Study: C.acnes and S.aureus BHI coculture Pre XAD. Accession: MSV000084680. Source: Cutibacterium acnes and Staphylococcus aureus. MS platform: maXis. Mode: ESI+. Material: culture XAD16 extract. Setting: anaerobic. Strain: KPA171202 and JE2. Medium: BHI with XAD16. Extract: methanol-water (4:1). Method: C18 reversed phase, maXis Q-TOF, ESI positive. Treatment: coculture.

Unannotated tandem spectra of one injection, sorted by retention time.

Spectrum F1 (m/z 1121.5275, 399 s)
230.110 = 0.03, 244.126 = 0.03, 245.118 = 0.04, 284.123 = 0.02, 342.179 = 0.03, 344.181 = 0.06, 365.221 = 0.04, 429.233 = 0.03, 440.253 = 0.02, 583.329 = 0.04, 584.325 = 0.03, 594.326 = 0.09, 595.329 = 0.07, 616.291 = 0.04, 638.351 = 0.02, 1104.496 = 0.12, 1105.509 = 0.09, 1121.525 = 1.00

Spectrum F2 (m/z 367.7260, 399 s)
116.071 = 0.07, 147.075 = 0.19, 154.124 = 1.00, 156.074 = 0.07, 169.138 = 0.07, 182.119 = 0.68, 183.128 = 0.07, 201.041 = 0.07, 211.139 = 0.06, 227.102 = 0.30, 228.103 = 0.06, 244.129 = 0.38, 249.199 = 0.08, 267.209 = 0.26, 268.205 = 0.12, 295.202 = 0.41, 296.212 = 0.09, 309.129 = 0.08

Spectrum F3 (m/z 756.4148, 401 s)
129.102 = 0.23, 133.086 = 0.89, 176.037 = 0.61, 177.112 = 1.00, 201.121 = 0.28, 219.078 = 0.26, 221.136 = 0.26, 227.104 = 0.33, 229.153 = 0.28, 244.091 = 0.27, 247.075 = 0.38, 264.099 = 0.48, 344.181 = 0.71, 357.125 = 0.23, 385.206 = 0.24, 472.150 = 0.23, 490.159 = 0.61, 491.162 = 0.36

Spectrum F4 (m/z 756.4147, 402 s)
129.101 = 0.30, 133.087 = 0.78, 176.037 = 1.00, 177.112 = 0.43, 200.102 = 0.25, 201.123 = 0.59, 229.118 = 0.38, 244.093 = 0.36, 247.075 = 0.52, 264.103 = 0.43, 284.163 = 0.22, 286.144 = 0.22, 315.128 = 0.22, 344.181 = 0.45, 375.133 = 0.33, 472.150 = 0.24, 490.161 = 0.73, 603.241 = 0.30

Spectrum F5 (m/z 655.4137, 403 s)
102.068 = 0.09, 129.090 = 0.15, 133.086 = 1.00, 147.103 = 0.10, 173.119 = 0.12, 175.097 = 0.07, 177.112 = 0.60, 191.128 = 0.08, 217.143 = 0.08, 221.137 = 0.16, 229.156 = 0.10, 235.154 = 0.12, 244.131 = 0.31, 245.119 = 0.23, 263.141 = 0.08, 283.171 = 0.07, 309.186 = 0.07, 331.169 = 0.08

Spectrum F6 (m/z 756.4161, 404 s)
129.103 = 0.29, 133.087 = 0.23, 176.037 = 1.00, 200.104 = 0.28, 201.123 = 0.43, 219.079 = 0.28, 229.118 = 0.34, 244.093 = 0.21, 247.075 = 0.66, 264.101 = 0.45, 284.159 = 0.19, 286.139 = 0.22, 344.181 = 0.29, 357.123 = 0.21, 375.134 = 0.42, 472.149 = 0.27, 490.160 = 0.75, 603.240 = 0.20

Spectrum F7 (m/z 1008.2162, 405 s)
129.106 = 0.15, 245.114 = 0.23, 247.075 = 0.19, 264.103 = 0.29, 274.092 = 0.17, 292.103 = 0.30, 344.180 = 0.16, 375.129 = 0.25, 440.246 = 0.17, 472.153 = 0.22, 473.129 = 0.21, 490.158 = 1.00, 491.163 = 0.30, 575.239 = 0.21, 603.241 = 0.51, 604.250 = 0.24, 716.331 = 0.24, 1008.225 = 0.25

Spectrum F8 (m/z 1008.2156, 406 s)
159.093 = 0.14, 176.035 = 0.17, 244.133 = 0.14, 245.115 = 0.18, 247.074 = 0.20, 264.099 = 0.18, 274.091 = 0.24, 292.105 = 0.19, 375.135 = 0.31, 473.145 = 0.15, 490.160 = 1.00, 491.161 = 0.24, 575.248 = 0.18, 603.242 = 0.48, 604.252 = 0.18, 716.327 = 0.21, 717.331 = 0.11, 1008.219 = 0.26

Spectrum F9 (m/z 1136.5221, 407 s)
245.118 = 0.14, 284.127 = 0.31, 369.211 = 0.17, 397.209 = 0.56, 496.269 = 0.29, 497.238 = 0.14, 497.275 = 0.18, 610.318 = 0.26, 625.312 = 0.19, 709.386 = 0.25, 710.398 = 0.17, 825.434 = 0.57, 826.429 = 0.23, 923.412 = 0.94, 924.412 = 0.39, 1038.538 = 0.23, 1039.553 = 0.15, 1136.516 = 1.00

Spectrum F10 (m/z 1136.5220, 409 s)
284.123 = 0.34, 344.181 = 0.09, 369.212 = 0.11, 397.208 = 0.38, 496.276 = 0.32, 497.270 = 0.09, 610.314 = 0.17, 625.316 = 0.11, 640.302 = 0.08, 709.389 = 0.22, 710.388 = 0.09, 825.440 = 0.59, 826.433 = 0.25, 923.412 = 0.82, 924.410 = 0.41, 925.411 = 0.14, 1038.541 = 0.16, 1136.519 = 1.00

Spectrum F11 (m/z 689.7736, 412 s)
129.092 = 0.15, 133.086 = 1.00, 134.090 = 0.09, 146.093 = 0.10, 147.101 = 0.18, 168.105 = 0.07, 173.098 = 0.07, 173.115 = 0.10, 175.111 = 0.07, 177.112 = 0.57, 180.107 = 0.08, 191.128 = 0.25, 199.091 = 0.10, 217.122 = 0.08, 221.137 = 0.13, 229.155 = 0.17, 235.152 = 0.17, 279.180 = 0.07

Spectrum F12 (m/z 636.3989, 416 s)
129.090 = 0.14, 133.085 = 0.83, 134.090 = 0.12, 146.093 = 0.15, 147.101 = 0.29, 173.100 = 0.13, 173.113 = 0.13, 177.112 = 1.00, 178.112 = 0.13, 191.127 = 0.27, 195.114 = 0.12, 197.128 = 0.16, 199.094 = 0.20, 205.145 = 0.16, 221.137 = 0.18, 222.144 = 0.13, 261.122 = 0.17, 345.186 = 0.12

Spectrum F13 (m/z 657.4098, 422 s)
102.068 = 0.15, 109.077 = 0.16, 124.082 = 0.20, 129.090 = 0.16, 131.088 = 0.16, 133.085 = 1.00, 147.101 = 0.27, 153.102 = 0.17, 158.090 = 0.14, 173.099 = 0.19, 173.119 = 0.14, 175.115 = 0.14, 177.112 = 0.85, 180.104 = 0.15, 191.128 = 0.34, 195.113 = 0.16, 221.137 = 0.19, 235.155 = 0.23

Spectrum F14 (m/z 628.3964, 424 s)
101.061 = 0.15, 102.069 = 0.13, 129.092 = 0.15, 133.086 = 1.00, 147.100 = 0.16, 166.088 = 0.12, 173.098 = 0.14, 173.120 = 0.22, 177.111 = 0.84, 180.106 = 0.13, 182.119 = 0.11, 191.128 = 0.26, 199.094 = 0.20, 211.145 = 0.14, 221.139 = 0.19, 235.152 = 0.15, 273.135 = 0.12, 625.372 = 0.13

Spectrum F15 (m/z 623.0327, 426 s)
133.086 = 0.09, 177.113 = 0.06, 289.942 = 0.08, 331.953 = 0.12, 351.958 = 0.09, 353.956 = 0.06, 393.970 = 0.27, 395.966 = 0.05, 413.976 = 0.15, 415.969 = 0.15, 455.988 = 0.18, 457.983 = 0.06, 475.992 = 0.22, 477.988 = 0.36, 540.005 = 1.00, 541.009 = 0.12, 558.015 = 0.36, 623.032 = 0.99

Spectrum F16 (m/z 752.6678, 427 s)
133.086 = 0.87, 177.112 = 0.95, 191.127 = 0.41, 200.106 = 0.38, 201.124 = 0.66, 229.117 = 0.70, 231.080 = 0.96, 244.092 = 0.66, 247.075 = 0.32, 248.108 = 0.35, 284.161 = 0.38, 286.139 = 0.41, 341.128 = 0.33, 357.176 = 0.35, 456.152 = 0.44, 474.163 = 1.00, 490.160 = 0.38, 587.250 = 0.36

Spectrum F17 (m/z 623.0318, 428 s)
133.086 = 0.05, 177.111 = 0.04, 287.947 = 0.04, 289.944 = 0.06, 331.954 = 0.11, 351.961 = 0.09, 353.956 = 0.04, 393.969 = 0.20, 413.977 = 0.14, 415.970 = 0.17, 455.985 = 0.21, 457.982 = 0.07, 475.993 = 0.24, 477.989 = 0.39, 540.004 = 1.00, 541.009 = 0.10, 558.016 = 0.35, 623.030 = 0.95

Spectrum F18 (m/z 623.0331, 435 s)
133.086 = 0.08, 289.944 = 0.06, 329.958 = 0.04, 331.953 = 0.11, 351.958 = 0.06, 353.955 = 0.04, 393.971 = 0.20, 413.977 = 0.14, 415.972 = 0.12, 455.987 = 0.17, 457.983 = 0.05, 475.992 = 0.21, 477.989 = 0.30, 478.987 = 0.05, 540.005 = 0.90, 541.009 = 0.10, 558.016 = 0.27, 623.030 = 1.00

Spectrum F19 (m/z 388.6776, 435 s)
120.079 = 0.07, 129.067 = 0.06, 136.076 = 0.72, 137.078 = 0.07, 141.067 = 0.08, 159.078 = 0.19, 185.094 = 0.14, 197.128 = 0.83, 198.130 = 0.07, 203.102 = 1.00, 204.104 = 0.15, 225.123 = 0.31, 245.079 = 0.07, 276.132 = 0.06, 294.150 = 0.10, 340.147 = 0.18, 348.153 = 0.08, 383.192 = 0.11

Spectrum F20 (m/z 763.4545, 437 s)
101.061 = 0.17, 129.102 = 0.17, 133.085 = 0.74, 147.105 = 0.32, 177.112 = 0.61, 191.128 = 0.18, 229.152 = 0.16, 235.155 = 0.19, 242.150 = 0.21, 302.152 = 0.68, 303.156 = 0.20, 305.178 = 0.24, 330.146 = 1.00, 331.147 = 0.35, 355.233 = 0.16, 443.234 = 0.50, 453.182 = 0.16, 709.346 = 0.23

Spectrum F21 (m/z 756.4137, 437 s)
129.101 = 0.37, 133.085 = 1.00, 147.102 = 0.48, 176.036 = 0.60, 177.112 = 0.74, 191.126 = 0.45, 199.095 = 0.32, 200.104 = 0.31, 201.122 = 0.47, 219.079 = 0.50, 231.080 = 0.54, 244.093 = 0.45, 247.075 = 0.46, 264.100 = 0.31, 359.140 = 0.37, 473.275 = 0.59, 474.159 = 0.36, 490.160 = 0.56

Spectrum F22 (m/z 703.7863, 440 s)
103.078 = 0.13, 117.090 = 0.13, 133.086 = 1.00, 134.087 = 0.12, 147.100 = 0.25, 173.117 = 0.15, 177.112 = 0.71, 190.118 = 0.13, 191.127 = 0.29, 193.096 = 0.13, 221.093 = 0.38, 221.139 = 0.15, 226.118 = 0.14, 229.155 = 0.14, 235.152 = 0.19, 249.165 = 0.11, 339.203 = 0.12, 446.201 = 0.14

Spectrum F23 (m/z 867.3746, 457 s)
133.086 = 0.05, 187.109 = 0.05, 230.112 = 0.04, 244.132 = 0.04, 437.194 = 0.43, 438.198 = 0.11, 453.168 = 1.00, 454.171 = 0.24, 455.173 = 0.07, 473.264 = 0.05

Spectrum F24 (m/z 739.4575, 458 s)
133.085 = 0.27, 147.103 = 0.13, 176.037 = 0.27, 177.113 = 0.13, 219.080 = 0.13, 235.153 = 0.12, 247.074 = 1.00, 248.076 = 0.15, 268.166 = 0.13, 326.148 = 0.20, 332.164 = 0.40, 360.159 = 0.47, 365.217 = 0.14, 437.190 = 0.80, 438.196 = 0.23, 473.273 = 0.17, 478.303 = 0.12, 593.325 = 0.12

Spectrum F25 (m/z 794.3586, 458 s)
133.087 = 0.07, 183.150 = 0.07, 229.154 = 0.11, 244.130 = 0.08, 292.204 = 0.23, 293.208 = 0.07, 352.231 = 0.10, 353.225 = 0.07, 437.191 = 0.30, 438.196 = 0.10, 554.270 = 0.10, 614.294 = 0.09, 674.314 = 0.26, 675.310 = 0.07, 734.335 = 0.44, 735.344 = 0.13, 791.434 = 0.08, 794.352 = 1.00

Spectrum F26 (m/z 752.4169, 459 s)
133.086 = 0.18, 177.117 = 0.06, 211.144 = 0.06, 229.119 = 0.10, 229.161 = 0.06, 231.080 = 0.12, 244.094 = 0.08, 249.167 = 0.06, 275.207 = 0.06, 284.150 = 0.10, 359.137 = 0.06, 360.192 = 0.06, 417.180 = 0.34, 418.186 = 0.06, 437.193 = 1.00, 438.198 = 0.29, 474.171 = 0.12, 541.308 = 0.09

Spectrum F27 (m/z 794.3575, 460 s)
133.087 = 0.14, 177.113 = 0.07, 191.132 = 0.08, 209.132 = 0.11, 292.208 = 0.28, 352.222 = 0.13, 437.188 = 0.13, 494.252 = 0.10, 614.292 = 0.14, 674.316 = 0.21, 675.317 = 0.09, 678.345 = 0.08, 734.331 = 0.42, 735.344 = 0.23, 736.338 = 0.07, 791.433 = 0.48, 792.431 = 0.15, 794.356 = 1.00

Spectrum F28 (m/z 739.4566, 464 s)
129.101 = 0.14, 176.037 = 0.41, 218.151 = 0.15, 219.080 = 0.17, 242.185 = 0.10, 247.074 = 1.00, 248.078 = 0.14, 249.074 = 0.08, 254.151 = 0.15, 272.160 = 0.10, 314.151 = 0.11, 332.163 = 0.54, 333.167 = 0.09, 360.158 = 0.70, 361.162 = 0.12, 365.218 = 0.11, 437.197 = 0.09, 459.226 = 0.11

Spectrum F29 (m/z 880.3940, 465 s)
217.128 = 0.07, 229.155 = 0.06, 230.111 = 0.08, 244.136 = 0.05, 318.221 = 0.12, 326.203 = 0.06, 378.238 = 0.18, 437.195 = 0.07, 438.267 = 0.06, 457.205 = 0.05, 473.276 = 0.09, 692.349 = 0.05, 700.320 = 0.06, 760.346 = 0.15, 761.348 = 0.06, 820.369 = 0.31, 821.372 = 0.09, 880.394 = 1.00

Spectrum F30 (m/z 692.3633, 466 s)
132.099 = 0.02, 211.139 = 0.04, 244.133 = 0.03, 260.151 = 0.03, 355.154 = 0.04, 382.172 = 0.08, 383.173 = 0.03, 432.209 = 0.06, 433.214 = 0.04, 463.263 = 0.03, 467.192 = 0.02, 495.259 = 0.17, 497.247 = 0.02, 533.273 = 0.03, 579.277 = 0.53, 580.280 = 0.15, 581.267 = 0.03, 692.357 = 1.00

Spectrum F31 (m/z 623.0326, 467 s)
289.945 = 0.08, 291.942 = 0.05, 331.955 = 0.11, 333.951 = 0.05, 351.959 = 0.09, 353.957 = 0.04, 393.970 = 0.24, 413.978 = 0.16, 415.974 = 0.16, 455.987 = 0.20, 457.981 = 0.06, 475.995 = 0.22, 477.991 = 0.35, 478.988 = 0.06, 540.006 = 1.00, 541.006 = 0.11, 558.017 = 0.35, 623.032 = 0.84

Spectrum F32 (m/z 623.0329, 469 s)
269.938 = 0.04, 289.943 = 0.04, 291.939 = 0.04, 331.953 = 0.13, 351.960 = 0.08, 393.970 = 0.24, 395.967 = 0.05, 413.976 = 0.14, 415.973 = 0.16, 455.988 = 0.17, 457.982 = 0.06, 475.996 = 0.24, 477.991 = 0.41, 478.989 = 0.05, 540.007 = 1.00, 541.010 = 0.12, 558.018 = 0.35, 623.033 = 0.95

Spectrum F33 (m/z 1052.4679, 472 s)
131.081 = 0.06, 157.087 = 0.05, 211.150 = 0.07, 223.147 = 0.05, 245.124 = 0.12, 302.178 = 0.05, 326.212 = 0.06, 342.175 = 0.06, 540.187 = 0.05, 544.263 = 0.05, 545.242 = 0.06, 556.281 = 0.05, 933.431 = 0.05, 992.443 = 0.16, 993.481 = 0.09, 994.480 = 0.05, 1050.518 = 0.05, 1052.466 = 1.00

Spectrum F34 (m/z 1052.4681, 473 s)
164.933 = 0.07, 217.121 = 0.07, 229.064 = 0.07, 229.151 = 0.07, 244.132 = 0.06, 245.115 = 0.14, 263.069 = 0.09, 295.149 = 0.07, 326.203 = 0.08, 331.081 = 0.06, 344.180 = 0.11, 346.082 = 0.07, 430.272 = 0.12, 491.298 = 0.07, 557.203 = 0.06, 992.458 = 0.21, 993.449 = 0.11, 1052.467 = 1.00

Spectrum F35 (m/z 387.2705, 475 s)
137.058 = 0.02, 146.063 = 0.02, 149.058 = 0.06, 155.020 = 0.03, 159.051 = 0.03, 159.077 = 0.03, 189.010 = 0.03, 193.096 = 0.22, 194.066 = 0.03, 194.095 = 0.03, 269.065 = 0.03, 279.135 = 0.03, 302.156 = 0.03, 302.235 = 0.02, 387.271 = 1.00

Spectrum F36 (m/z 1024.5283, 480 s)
245.114 = 0.50, 295.167 = 0.46, 296.171 = 0.15, 314.187 = 0.17, 355.159 = 0.14, 356.147 = 0.20, 373.172 = 0.18, 392.215 = 0.92, 393.227 = 0.14, 455.266 = 0.15, 511.295 = 0.32, 539.283 = 1.00, 540.286 = 0.31, 583.325 = 0.45, 584.324 = 0.14, 652.365 = 0.38, 653.366 = 0.15, 780.435 = 0.16

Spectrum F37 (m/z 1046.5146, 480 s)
147.104 = 0.04, 173.127 = 0.03, 229.150 = 0.04, 242.149 = 0.04, 245.093 = 0.03, 245.118 = 0.05, 302.170 = 0.03, 314.164 = 0.03, 341.174 = 0.03, 343.069 = 0.03, 355.117 = 0.03, 454.232 = 0.04, 472.282 = 0.04, 588.299 = 0.03, 621.241 = 0.03, 917.481 = 0.04, 1044.951 = 0.03, 1046.517 = 1.00

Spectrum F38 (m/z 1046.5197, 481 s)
125.071 = 0.04, 183.047 = 0.04, 224.074 = 0.04, 242.156 = 0.03, 245.114 = 0.20, 256.082 = 0.04, 274.090 = 0.04, 385.199 = 0.04, 394.126 = 0.04, 395.110 = 0.05, 437.101 = 0.04, 530.240 = 0.05, 583.331 = 0.05, 828.459 = 0.06, 842.294 = 0.04, 918.501 = 0.04, 1019.213 = 0.04, 1046.520 = 1.00

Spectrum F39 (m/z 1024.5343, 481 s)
148.061 = 0.14, 245.114 = 0.66, 295.164 = 1.00, 296.165 = 0.16, 314.187 = 0.24, 355.159 = 0.23, 373.173 = 0.29, 392.217 = 0.75, 393.219 = 0.15, 511.288 = 0.23, 539.285 = 0.74, 540.289 = 0.36, 583.326 = 0.47, 584.318 = 0.14, 652.370 = 0.59, 653.368 = 0.24, 669.396 = 0.13, 827.430 = 0.19

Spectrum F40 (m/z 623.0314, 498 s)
287.947 = 0.04, 289.944 = 0.05, 329.961 = 0.04, 331.952 = 0.10, 351.962 = 0.09, 353.952 = 0.05, 393.971 = 0.26, 413.976 = 0.17, 415.972 = 0.15, 455.985 = 0.21, 457.980 = 0.04, 475.994 = 0.30, 477.989 = 0.42, 478.992 = 0.05, 540.006 = 1.00, 541.008 = 0.12, 558.018 = 0.36, 623.032 = 1.00

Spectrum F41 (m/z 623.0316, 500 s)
287.947 = 0.05, 289.944 = 0.07, 329.958 = 0.05, 331.956 = 0.13, 351.963 = 0.10, 353.958 = 0.05, 373.964 = 0.06, 393.972 = 0.24, 413.979 = 0.15, 415.974 = 0.14, 455.988 = 0.16, 457.988 = 0.07, 475.996 = 0.22, 477.992 = 0.41, 540.009 = 1.00, 541.012 = 0.09, 558.018 = 0.33, 623.037 = 0.93

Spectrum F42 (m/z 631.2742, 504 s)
147.072 = 0.07, 173.157 = 0.06, 176.128 = 0.11, 183.090 = 0.23, 184.074 = 0.24, 220.154 = 0.08, 229.097 = 1.00, 230.104 = 0.14, 231.101 = 0.08, 240.091 = 0.08, 241.080 = 0.10, 253.147 = 0.06, 255.144 = 0.08, 257.095 = 0.10, 258.108 = 0.18, 259.109 = 0.07, 283.146 = 0.07, 365.136 = 0.08

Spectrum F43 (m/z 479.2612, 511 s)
135.121 = 0.04, 145.100 = 0.04, 174.089 = 0.05, 190.165 = 0.07, 213.066 = 0.05, 219.097 = 0.04, 249.113 = 0.08, 266.177 = 0.05, 319.142 = 0.04, 330.125 = 0.04, 352.203 = 0.04, 365.130 = 0.05, 366.142 = 0.04, 377.145 = 0.04, 416.202 = 0.04, 432.202 = 0.05, 434.208 = 0.18, 479.260 = 1.00

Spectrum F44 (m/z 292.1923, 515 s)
103.053 = 0.11, 120.082 = 1.00, 121.083 = 0.07, 130.066 = 0.23, 132.045 = 0.05, 133.087 = 0.06, 137.070 = 0.07, 143.084 = 0.05, 158.060 = 0.24, 159.086 = 0.05, 162.112 = 0.05, 166.083 = 0.10, 168.101 = 0.04, 176.071 = 0.06, 201.101 = 0.14, 229.104 = 0.05, 247.108 = 0.15, 247.145 = 0.06

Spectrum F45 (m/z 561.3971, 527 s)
111.118 = 0.03, 112.053 = 0.02, 118.087 = 0.02, 121.085 = 0.02, 147.070 = 0.03, 214.975 = 0.02, 227.101 = 0.03, 282.279 = 0.06, 294.093 = 0.02, 310.315 = 0.04, 314.195 = 0.02, 347.180 = 0.03, 391.195 = 0.03, 402.172 = 0.03, 427.268 = 0.02, 502.329 = 0.02, 559.522 = 0.04, 561.396 = 1.00

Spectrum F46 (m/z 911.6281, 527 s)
109.106 = 0.05, 189.107 = 0.04, 211.145 = 0.06, 256.111 = 0.05, 297.195 = 0.05, 312.203 = 0.05, 313.148 = 0.05, 324.158 = 0.06, 344.192 = 0.08, 385.195 = 0.05, 404.277 = 0.04, 435.106 = 0.05, 473.269 = 0.04, 653.291 = 0.04, 692.297 = 0.05, 909.449 = 0.10, 909.616 = 0.08, 911.622 = 1.00

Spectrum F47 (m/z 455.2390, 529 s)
107.044 = 0.07, 173.077 = 0.06, 183.107 = 0.06, 185.072 = 0.10, 195.137 = 0.11, 198.187 = 0.06, 199.094 = 0.08, 213.068 = 0.06, 219.109 = 0.06, 227.074 = 0.06, 228.074 = 0.07, 230.135 = 0.06, 249.117 = 0.05, 282.086 = 0.13, 297.197 = 0.07, 389.248 = 0.06, 453.250 = 0.10, 455.242 = 1.00

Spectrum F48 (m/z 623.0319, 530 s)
289.944 = 0.08, 291.938 = 0.04, 331.954 = 0.13, 351.961 = 0.07, 373.963 = 0.05, 393.971 = 0.22, 395.967 = 0.05, 413.977 = 0.14, 415.972 = 0.12, 455.988 = 0.19, 457.986 = 0.06, 475.994 = 0.19, 477.989 = 0.39, 478.994 = 0.06, 540.007 = 1.00, 541.008 = 0.11, 558.017 = 0.35, 623.032 = 0.96

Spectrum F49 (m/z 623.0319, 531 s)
289.944 = 0.06, 290.927 = 0.05, 291.939 = 0.05, 329.961 = 0.05, 331.955 = 0.12, 351.961 = 0.08, 393.971 = 0.25, 413.976 = 0.14, 415.972 = 0.12, 455.986 = 0.21, 457.984 = 0.06, 475.993 = 0.24, 477.987 = 0.37, 478.988 = 0.05, 540.006 = 1.00, 541.009 = 0.11, 558.015 = 0.29, 623.031 = 0.91

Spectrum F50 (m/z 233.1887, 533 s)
121.102 = 0.08, 133.092 = 0.04, 142.081 = 0.05, 150.082 = 0.08, 159.083 = 0.06, 159.118 = 0.06, 161.090 = 0.08, 177.119 = 0.06, 185.105 = 0.05, 188.114 = 0.06, 189.124 = 0.07, 190.104 = 0.05, 201.132 = 0.15, 204.149 = 0.06, 215.109 = 0.04, 217.158 = 1.00, 218.164 = 0.16, 233.191 = 0.97

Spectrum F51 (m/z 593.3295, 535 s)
130.048 = 0.02, 163.110 = 0.03, 211.087 = 0.02, 211.145 = 0.02, 229.154 = 0.02, 247.204 = 0.04, 259.115 = 0.03, 273.127 = 0.02, 279.128 = 0.03, 291.233 = 0.05, 310.310 = 0.04, 325.220 = 0.03, 396.382 = 0.03, 453.326 = 0.02, 473.284 = 0.03, 480.261 = 0.03, 591.298 = 0.04, 593.329 = 1.00

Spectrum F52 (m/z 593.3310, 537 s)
120.079 = 0.05, 133.060 = 0.07, 209.129 = 0.05, 231.145 = 0.05, 247.197 = 0.05, 253.144 = 0.04, 255.169 = 0.06, 290.123 = 0.06, 310.313 = 0.09, 315.181 = 0.06, 321.230 = 0.05, 327.350 = 0.05, 417.159 = 0.06, 479.259 = 0.06, 533.303 = 0.09, 578.216 = 0.05, 591.386 = 0.06, 593.325 = 1.00

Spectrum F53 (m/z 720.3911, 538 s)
203.105 = 0.08, 240.170 = 0.08, 258.192 = 0.06, 268.167 = 0.07, 283.246 = 0.08, 286.178 = 0.23, 287.178 = 0.07, 304.193 = 0.14, 346.203 = 0.08, 406.223 = 0.10, 540.328 = 0.09, 548.236 = 0.09, 600.351 = 0.16, 601.360 = 0.07, 660.374 = 0.37, 661.380 = 0.11, 662.386 = 0.06, 720.391 = 1.00

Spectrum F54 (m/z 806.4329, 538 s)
284.200 = 0.14, 285.181 = 0.10, 294.191 = 0.09, 298.179 = 0.08, 312.199 = 0.11, 330.206 = 0.12, 372.225 = 0.14, 390.228 = 0.13, 453.210 = 0.08, 455.274 = 0.08, 514.234 = 0.10, 627.373 = 0.08, 634.281 = 0.09, 686.387 = 0.15, 687.377 = 0.10, 746.407 = 0.41, 747.411 = 0.13, 806.427 = 1.00

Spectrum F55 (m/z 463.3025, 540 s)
120.081 = 0.05, 130.064 = 0.05, 162.131 = 0.07, 163.110 = 0.12, 181.120 = 0.09, 190.127 = 0.08, 208.131 = 0.08, 224.132 = 0.07, 230.114 = 0.09, 290.138 = 0.08, 337.165 = 0.05, 342.238 = 0.08, 343.241 = 0.05, 350.153 = 0.10, 402.256 = 0.17, 418.188 = 0.07, 461.335 = 0.05, 463.301 = 1.00

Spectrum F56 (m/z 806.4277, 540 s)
266.192 = 0.06, 284.201 = 0.04, 294.187 = 0.05, 312.197 = 0.18, 330.206 = 0.05, 372.220 = 0.06, 455.276 = 1.00, 456.283 = 0.23, 494.122 = 0.04, 686.385 = 0.04, 722.347 = 0.04, 746.397 = 0.20, 747.411 = 0.06, 806.432 = 0.36

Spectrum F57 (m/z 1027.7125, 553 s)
116.080 = 0.02, 117.091 = 0.03, 155.073 = 0.02, 159.092 = 0.02, 176.139 = 0.03, 233.171 = 0.04, 260.116 = 0.02, 387.998 = 0.02, 393.226 = 0.02, 486.186 = 0.02, 562.200 = 0.03, 589.677 = 0.02, 591.266 = 0.02, 675.231 = 0.02, 827.423 = 0.03, 1025.532 = 0.05, 1025.698 = 0.03, 1027.709 = 1.00

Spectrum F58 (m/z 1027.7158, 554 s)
117.093 = 0.03, 155.110 = 0.03, 174.043 = 0.03, 175.132 = 0.04, 206.120 = 0.02, 229.149 = 0.03, 282.276 = 0.03, 712.348 = 0.03, 787.406 = 0.03, 827.426 = 0.04, 1025.504 = 0.03, 1025.699 = 0.03, 1027.708 = 1.00

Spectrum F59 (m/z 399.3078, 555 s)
96.085 = 0.04, 114.087 = 0.03, 143.087 = 0.04, 165.088 = 0.04, 193.088 = 0.03, 213.054 = 0.06, 219.092 = 0.03, 224.160 = 0.03, 237.130 = 0.03, 291.169 = 0.08, 296.132 = 0.03, 336.234 = 0.16, 383.143 = 0.09, 397.240 = 0.04, 399.308 = 1.00

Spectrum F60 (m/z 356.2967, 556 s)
96.994 = 0.31, 101.042 = 0.42, 109.101 = 0.27, 116.062 = 0.32, 118.042 = 0.32, 119.050 = 0.94, 129.070 = 0.30, 131.060 = 0.29, 132.086 = 0.34, 133.068 = 1.00, 134.073 = 0.29, 166.101 = 0.37, 169.111 = 0.34, 221.160 = 0.42, 233.159 = 0.28, 296.081 = 0.29, 315.272 = 0.37, 337.176 = 0.32
